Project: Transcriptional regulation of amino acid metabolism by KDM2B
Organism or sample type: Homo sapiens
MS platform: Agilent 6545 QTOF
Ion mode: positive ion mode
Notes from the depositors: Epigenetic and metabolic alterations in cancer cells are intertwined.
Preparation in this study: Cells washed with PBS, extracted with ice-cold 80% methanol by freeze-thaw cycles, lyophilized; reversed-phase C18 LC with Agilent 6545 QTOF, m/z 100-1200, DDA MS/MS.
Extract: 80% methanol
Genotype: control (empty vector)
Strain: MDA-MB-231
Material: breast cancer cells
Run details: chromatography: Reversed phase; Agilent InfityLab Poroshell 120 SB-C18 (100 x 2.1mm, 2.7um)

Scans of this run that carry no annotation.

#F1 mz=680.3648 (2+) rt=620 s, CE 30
dominant: 185.129, 661.502, 662.502, 775.454, 776.449, 961.494
intermediate: 129.102, 157.134, 215.103, 322.249, 435.331, 548.417, 777.455, 962.513, 1076.527, 1077.533, 1082.684, 1175.573

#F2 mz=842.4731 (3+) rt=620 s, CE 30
dominant: 283.178, 298.140, 562.291, 774.438, 930.531, 931.525, 958.529, 1029.605, 1326.752, 1327.766
intermediate: 197.128, 262.150, 630.366, 661.368, 744.414, 857.485, 1030.608, 1328.733

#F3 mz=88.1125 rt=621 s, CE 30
dominant: 70.066
intermediate: 72.999
minor: 56.050, 60.081, 68.050, 69.071, 72.082

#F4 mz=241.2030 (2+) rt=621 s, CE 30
dominant: 58.066, 123.117, 241.204, 342.262
intermediate: 81.071, 84.081, 121.101, 140.144, 343.266
minor: 70.078, 95.086, 113.060, 124.120, 135.118, 183.103, 183.911, 205.123, 464.370

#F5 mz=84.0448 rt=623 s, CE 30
dominant: 55.055, 84.045
intermediate: 56.050
minor: 53.039, 71.952

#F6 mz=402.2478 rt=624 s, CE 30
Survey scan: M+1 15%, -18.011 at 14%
dominant: 58.066, 62.084, 74.097, 88.076, 89.061, 97.065, 113.060, 123.082, 133.087, 134.025, 234.882, 236.202

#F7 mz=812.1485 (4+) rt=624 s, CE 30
dominant: 247.127, 276.174, 705.359, 722.877, 723.375, 826.067, 826.405, 854.430, 897.111, 897.442, 916.456, 934.452, 939.457, 1082.515, 1083.529, 1229.585, 1239.666, 1771.823

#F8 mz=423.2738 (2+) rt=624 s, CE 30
dominant: 89.060, 133.086
intermediate: 80.055, 87.044, 97.736, 102.068, 124.081, 155.099, 160.043, 177.113
minor: 73.030, 95.086, 115.076, 124.582, 133.587, 234.906, 321.029, 479.378

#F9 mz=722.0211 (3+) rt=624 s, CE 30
dominant: 187.072, 201.123, 220.759, 247.131, 276.169, 316.265, 341.147, 348.094, 363.204, 415.145, 577.425, 867.415, 916.456, 1265.565, 1547.795

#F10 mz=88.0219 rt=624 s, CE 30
dominant: 70.066
intermediate: 72.999
minor: 56.050, 60.082, 68.050, 69.071

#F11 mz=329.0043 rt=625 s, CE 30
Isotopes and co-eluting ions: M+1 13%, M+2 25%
dominant: 98.984
intermediate: 174.993
minor: 71.086, 75.027, 79.022, 87.045, 88.076, 91.058, 97.066, 111.081, 116.996, 123.080, 167.983, 176.990, 253.141, 256.985, 283.182, 287.280

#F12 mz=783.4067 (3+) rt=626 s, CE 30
dominant: 197.128, 201.088, 243.134, 272.089, 277.116, 290.099, 385.138, 403.142, 516.236, 935.480, 957.011, 957.513, 971.003, 971.493
intermediate: 914.477, 935.992, 972.012, 1044.530

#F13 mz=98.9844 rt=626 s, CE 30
dominant: 98.985
minor: 55.055, 70.066, 71.050, 72.885, 81.071, 83.086

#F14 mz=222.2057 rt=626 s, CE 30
dominant: 58.066, 119.050, 123.080, 149.023, 176.143, 177.127, 178.124
intermediate: 57.071, 93.071, 95.978, 121.101, 152.025, 204.137

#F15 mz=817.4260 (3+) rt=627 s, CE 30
dominant: 235.145
intermediate: 172.070, 187.072, 205.081, 227.066, 236.147, 263.138, 272.161, 285.154, 315.132, 350.179, 368.192, 991.709, 999.576, 1319.678, 1358.718, 1470.802, 1691.873

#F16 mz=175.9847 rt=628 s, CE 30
dominant: 88.022, 130.033
intermediate: 84.961, 114.957, 115.964, 116.972, 117.980, 132.967
minor: 59.050, 74.938, 86.006, 89.026, 98.961, 113.964, 131.036, 143.959, 161.009, 161.969

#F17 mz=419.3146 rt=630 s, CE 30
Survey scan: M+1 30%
dominant: 57.071, 71.086, 85.102, 149.023
minor: 58.074, 72.089, 86.105, 97.065, 115.076, 127.148, 150.027, 167.035, 169.085, 349.397, 388.262

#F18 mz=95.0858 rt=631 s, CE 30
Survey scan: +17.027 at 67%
dominant: 67.055, 95.086
intermediate: 55.055, 63.088

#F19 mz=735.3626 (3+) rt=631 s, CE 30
dominant: 209.091, 216.096, 226.117, 229.118, 244.130, 246.146, 359.155, 462.166, 750.308, 814.393, 814.900, 849.923, 850.441, 864.442, 1183.642, 1211.590, 1341.684, 1342.710

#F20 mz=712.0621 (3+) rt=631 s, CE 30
dominant: 173.093, 197.092, 201.088, 215.103, 228.136, 240.134, 268.130, 276.156, 286.138, 302.134, 415.184, 562.316, 810.965, 854.435, 860.997, 925.011, 925.519, 1280.728

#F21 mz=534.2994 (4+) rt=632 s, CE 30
dominant: 173.092, 186.124, 197.091, 200.139, 201.123, 228.135, 240.134, 268.131, 302.135, 377.199, 397.170, 496.246, 562.318, 640.871, 754.438, 754.929, 810.965, 854.430

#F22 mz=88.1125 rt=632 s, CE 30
dominant: 70.066
intermediate: 72.999
minor: 56.050, 60.081, 68.050, 69.071, 72.045

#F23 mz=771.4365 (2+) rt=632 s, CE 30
dominant: 169.133, 197.128, 302.170, 931.512, 1002.588, 1003.582, 1030.561, 1031.566, 1212.723, 1213.725, 1240.718, 1241.712
intermediate: 183.150, 211.145, 303.174, 903.498, 932.511, 1214.730

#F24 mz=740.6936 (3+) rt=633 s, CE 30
dominant: 201.307, 209.092, 216.099, 226.118, 244.130, 341.147, 347.135, 798.601, 811.206, 814.393, 1228.564, 1275.358, 1293.696, 1357.721
intermediate: 273.289, 283.558, 358.568, 768.669

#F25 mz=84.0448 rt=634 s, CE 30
dominant: 84.045
intermediate: 55.055, 56.050
minor: 71.953, 72.059

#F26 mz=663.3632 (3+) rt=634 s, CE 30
dominant: 169.098, 214.119, 298.141, 780.919, 781.418, 796.398, 895.455, 1008.536, 1164.641, 1165.659
intermediate: 141.102, 197.092, 496.256, 797.401, 896.472, 1009.534, 1263.681, 1264.693

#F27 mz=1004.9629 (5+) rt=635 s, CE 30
dominant: 672.410, 842.801, 915.477, 916.508, 998.557, 1001.767, 1001.978, 1002.158, 1004.962, 1007.566, 1028.573, 1029.578, 1114.628, 1120.652, 1148.893, 1185.188, 1300.742, 1301.721

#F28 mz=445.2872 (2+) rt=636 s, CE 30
dominant: 89.061, 133.087
intermediate: 71.625, 80.055, 87.044, 88.076, 102.068, 124.081, 155.099, 177.111
minor: 97.065, 102.570, 139.076, 141.510, 150.338, 199.125, 356.906, 810.331

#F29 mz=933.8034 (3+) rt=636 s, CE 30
dominant: 235.145, 253.117, 263.137
intermediate: 236.147, 285.154, 302.100, 368.192, 386.202, 519.288, 993.044, 1051.059, 1274.149, 1274.667, 1275.142, 1544.796, 1786.844, 1787.847, 2001.001

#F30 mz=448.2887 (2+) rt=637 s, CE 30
dominant: 70.066, 86.097, 540.360, 568.364
intermediate: 132.102, 169.133, 197.127, 455.272, 541.361, 569.355, 736.492, 737.479, 764.462
minor: 97.065, 228.141, 328.223, 456.277, 570.358

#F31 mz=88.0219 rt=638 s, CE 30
dominant: 70.066
intermediate: 69.071, 72.999
minor: 56.050, 60.082, 68.050, 71.050

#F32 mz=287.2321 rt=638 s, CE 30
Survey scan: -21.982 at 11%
dominant: 184.169
intermediate: 63.000, 85.029, 119.085, 135.080, 177.069, 225.148, 242.177, 243.159
minor: 113.060, 123.082, 125.000, 127.113, 153.090, 160.977, 162.973, 185.174, 224.965

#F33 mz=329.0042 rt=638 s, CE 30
dominant: 98.984
intermediate: 75.027, 89.061, 174.992
minor: 57.071, 70.066, 88.076, 93.038, 95.016, 113.060, 176.988, 254.103, 283.182

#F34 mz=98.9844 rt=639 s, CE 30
dominant: 98.985
minor: 55.055, 61.960, 69.034, 70.066, 71.050, 72.885, 80.974, 83.086

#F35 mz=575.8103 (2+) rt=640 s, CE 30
dominant: 86.097, 120.081, 249.125, 277.117, 341.183, 488.250, 587.319
intermediate: 84.081, 129.102, 175.107, 250.128, 278.121, 342.183, 470.233, 559.333, 588.329, 686.384, 761.404

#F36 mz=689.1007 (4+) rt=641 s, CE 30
dominant: 287.151, 627.803, 636.307, 636.813, 641.811, 650.818, 665.336, 666.350, 680.693, 681.026, 681.684, 717.375, 726.373, 726.708, 727.041, 727.378, 908.482, 1211.593

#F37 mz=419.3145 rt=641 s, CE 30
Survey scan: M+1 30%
dominant: 57.071, 71.086, 85.102, 149.023
minor: 72.090, 86.105, 97.065, 99.044, 123.080, 127.149, 132.151, 150.027, 167.033, 181.052

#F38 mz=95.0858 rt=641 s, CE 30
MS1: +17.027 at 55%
dominant: 67.055, 95.086
intermediate: 55.055, 93.071

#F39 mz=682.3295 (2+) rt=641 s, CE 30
dominant: 129.102, 155.082, 159.091, 226.154, 260.195, 357.252, 727.273
intermediate: 102.055, 130.065, 136.076, 172.109, 182.092, 183.077, 244.166, 329.144, 417.142, 498.202, 890.320

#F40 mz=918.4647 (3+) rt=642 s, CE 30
dominant: 627.805, 628.299, 636.308, 636.811, 641.791, 665.338, 666.344, 908.456, 983.553, 1183.648, 1211.587, 1254.670, 1341.684, 1342.718, 1343.687, 1454.798
intermediate: 909.462, 1021.013

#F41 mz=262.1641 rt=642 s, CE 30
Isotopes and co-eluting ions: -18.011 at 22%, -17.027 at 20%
dominant: 72.889, 84.961, 116.053, 118.898, 167.107, 179.118, 198.148, 216.102

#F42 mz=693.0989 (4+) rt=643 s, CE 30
dominant: 312.711, 328.116, 382.046, 445.259, 636.310, 665.339, 726.374, 726.708, 959.490, 974.577, 2422.967

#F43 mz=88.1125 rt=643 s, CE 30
dominant: 70.066
intermediate: 72.999
minor: 56.051, 60.082, 69.071, 71.069, 72.045

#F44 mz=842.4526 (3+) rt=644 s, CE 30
dominant: 197.091, 201.087, 215.103, 228.135, 240.134, 268.131, 286.139, 302.136, 311.127, 415.183, 514.252, 851.500
intermediate: 186.124, 772.442, 933.044, 935.482, 1006.566, 1007.051

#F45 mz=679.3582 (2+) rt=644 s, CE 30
dominant: 129.102, 158.117, 185.093, 200.103, 202.119, 226.118, 260.196, 325.188, 370.170, 453.242, 859.508, 860.503, 1045.554
intermediate: 101.071, 183.077, 276.174, 298.107, 313.152

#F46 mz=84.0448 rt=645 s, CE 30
dominant: 84.045
intermediate: 55.055, 56.050
minor: 53.039, 68.025, 71.952

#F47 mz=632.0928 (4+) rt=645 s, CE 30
dominant: 183.112, 197.091, 200.139, 201.087, 215.103, 228.135, 240.134, 268.131, 302.135, 311.122, 397.170, 655.154, 672.378, 935.482, 1231.592, 1424.524, 1799.013, 2164.943

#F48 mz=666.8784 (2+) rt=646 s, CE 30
dominant: 129.102, 204.134, 242.152, 313.188, 315.132, 794.406
intermediate: 157.134, 185.128, 197.128, 244.093, 285.191, 381.248, 398.277, 407.153, 426.276, 478.197, 591.281, 907.478

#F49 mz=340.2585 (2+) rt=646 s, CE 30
dominant: 100.113, 182.154, 210.148, 213.179, 227.176, 276.727, 343.308, 452.356
intermediate: 111.044, 128.071, 163.643, 209.166, 213.679, 227.677, 277.231, 326.281, 344.312, 453.352

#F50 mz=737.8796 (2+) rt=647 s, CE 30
dominant: 201.123, 229.118, 300.158, 775.451, 776.454, 961.506, 1076.542, 1077.549
intermediate: 143.118, 171.113, 286.140, 407.237, 565.303, 962.525, 1175.593, 1176.622, 1246.641, 1247.633

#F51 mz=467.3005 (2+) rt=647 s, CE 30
dominant: 89.060, 133.086
intermediate: 72.083, 73.029, 80.055, 87.045, 102.068, 124.081, 155.099, 177.113
minor: 90.172, 110.968, 146.094, 164.783, 254.510, 271.172, 329.967

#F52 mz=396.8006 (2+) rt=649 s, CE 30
dominant: 114.091
intermediate: 70.896, 209.166, 226.193, 228.161, 322.249, 340.264, 341.243, 378.788, 387.798, 435.332, 436.324, 452.355, 453.352, 548.417, 549.405, 566.425, 679.511

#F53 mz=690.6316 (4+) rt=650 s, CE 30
dominant: 197.128, 298.140, 744.410, 780.918, 781.434, 796.397, 797.402, 895.452, 896.472, 1008.532, 1009.541, 1164.635, 1165.650, 1560.819
intermediate: 242.148, 283.177, 630.365, 1561.863

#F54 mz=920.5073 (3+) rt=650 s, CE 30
dominant: 283.178, 298.140, 496.253, 744.418, 780.913, 796.397, 797.397, 857.492, 895.454, 896.467, 958.532, 1008.535, 1164.638, 1165.653, 1263.693, 1560.817, 1561.867, 1562.860

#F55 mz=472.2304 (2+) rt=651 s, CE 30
dominant: 76.022, 86.097, 326.169
intermediate: 70.066, 90.056, 114.055, 183.149, 203.139, 211.145, 217.065, 244.092, 314.117, 315.127, 343.201, 429.176, 454.233, 525.268, 557.245

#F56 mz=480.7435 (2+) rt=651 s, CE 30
dominant: 76.022, 86.097
intermediate: 70.066, 71.800, 90.056, 114.055, 203.140, 314.116, 315.132, 326.168, 429.178, 454.233, 525.264, 557.243, 628.273
minor: 69.071, 244.093, 507.257

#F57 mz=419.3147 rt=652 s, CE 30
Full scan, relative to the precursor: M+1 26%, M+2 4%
dominant: 57.071, 71.086, 85.102, 149.023
minor: 72.090, 86.105, 97.065, 99.044, 127.148, 150.027, 167.033, 181.050, 200.877

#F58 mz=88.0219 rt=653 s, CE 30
dominant: 70.066
intermediate: 69.071, 72.999
minor: 56.050, 68.050

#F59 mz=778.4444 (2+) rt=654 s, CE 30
dominant: 169.133, 197.128, 316.184, 931.504, 1002.576, 1003.567, 1030.578, 1212.708, 1213.707, 1240.702, 1241.692
intermediate: 183.150, 211.145, 298.175, 903.517, 1031.590, 1214.714, 1242.735

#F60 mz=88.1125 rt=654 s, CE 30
dominant: 70.066
intermediate: 72.999
minor: 56.050, 60.081, 68.050, 71.050, 72.045

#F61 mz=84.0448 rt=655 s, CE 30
dominant: 84.045
intermediate: 55.055, 56.050
minor: 53.039, 56.966, 67.055, 71.952

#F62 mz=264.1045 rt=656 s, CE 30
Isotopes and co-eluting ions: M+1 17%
dominant: 57.071, 109.103, 123.080, 160.043, 169.087, 177.127, 219.175, 229.145, 258.189

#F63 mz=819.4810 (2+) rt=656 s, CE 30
dominant: 129.101, 183.150, 211.143, 219.135, 298.174, 429.270, 1209.710
intermediate: 173.127, 201.123, 280.165, 370.244, 411.258, 443.225, 469.316, 911.529, 1024.615, 1098.672, 1210.709

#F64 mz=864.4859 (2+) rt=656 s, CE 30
dominant: 159.112, 169.133, 197.128, 266.151, 284.160, 488.270, 903.512, 931.504, 1002.576, 1003.569, 1030.578, 1031.580, 1212.705, 1213.708, 1240.700, 1241.694
intermediate: 187.108, 365.221

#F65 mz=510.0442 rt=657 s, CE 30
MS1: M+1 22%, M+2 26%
dominant: 222.981, 240.991, 289.025, 307.036
intermediate: 168.970, 186.979, 192.011, 212.976, 217.043, 218.025, 243.023, 254.970, 260.025, 271.015, 284.061, 285.067, 300.958, 363.047

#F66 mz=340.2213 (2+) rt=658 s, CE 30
dominant: 158.117
intermediate: 59.050, 69.071, 69.692, 89.060, 97.065, 98.097, 109.101, 113.060, 116.071, 123.080, 125.097, 131.071, 153.092, 159.121, 176.129, 416.264
minor: 72.082

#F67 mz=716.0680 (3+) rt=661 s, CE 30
dominant: 233.165, 261.158
intermediate: 149.740, 200.139, 228.135, 230.911, 234.167, 262.165, 273.122, 275.171, 297.152, 460.250, 467.259, 560.577, 588.275, 785.431, 1273.675, 1274.710

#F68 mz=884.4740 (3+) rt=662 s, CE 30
dominant: 201.123, 225.122, 243.134, 247.127, 1075.585, 1139.603, 1140.113, 1140.631, 1153.635, 1154.115, 1154.638, 1155.119, 1261.184, 1465.838, 1466.794
intermediate: 693.375, 769.760, 1075.085

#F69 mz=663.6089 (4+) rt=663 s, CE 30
dominant: 201.123, 225.122, 243.134, 247.130, 627.344, 687.371, 687.712, 688.041, 693.378, 693.707, 694.049, 769.737, 841.427, 911.965, 912.461, 976.518, 1153.635, 1154.121

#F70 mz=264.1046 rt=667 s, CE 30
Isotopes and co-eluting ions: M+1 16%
dominant: 63.972, 72.882, 73.065, 79.892, 83.086, 101.060, 123.117, 135.116, 147.118, 165.127, 177.129, 219.175, 229.141, 235.962

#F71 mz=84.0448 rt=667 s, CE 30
dominant: 84.045
intermediate: 55.055, 56.050
minor: 53.039, 71.952

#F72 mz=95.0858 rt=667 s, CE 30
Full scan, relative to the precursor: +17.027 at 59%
dominant: 67.055, 95.086
intermediate: 53.039, 55.055, 92.977

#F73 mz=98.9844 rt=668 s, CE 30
dominant: 98.985
minor: 55.055, 56.050, 58.066, 70.066, 71.050, 72.883, 81.071, 83.086

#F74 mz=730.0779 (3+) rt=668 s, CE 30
dominant: 169.133, 185.165, 213.159, 430.208, 529.282, 1138.577
intermediate: 197.128, 211.145, 316.164, 501.285, 732.879, 833.937, 834.440, 911.476, 1025.517, 1026.515, 1139.605, 1666.875
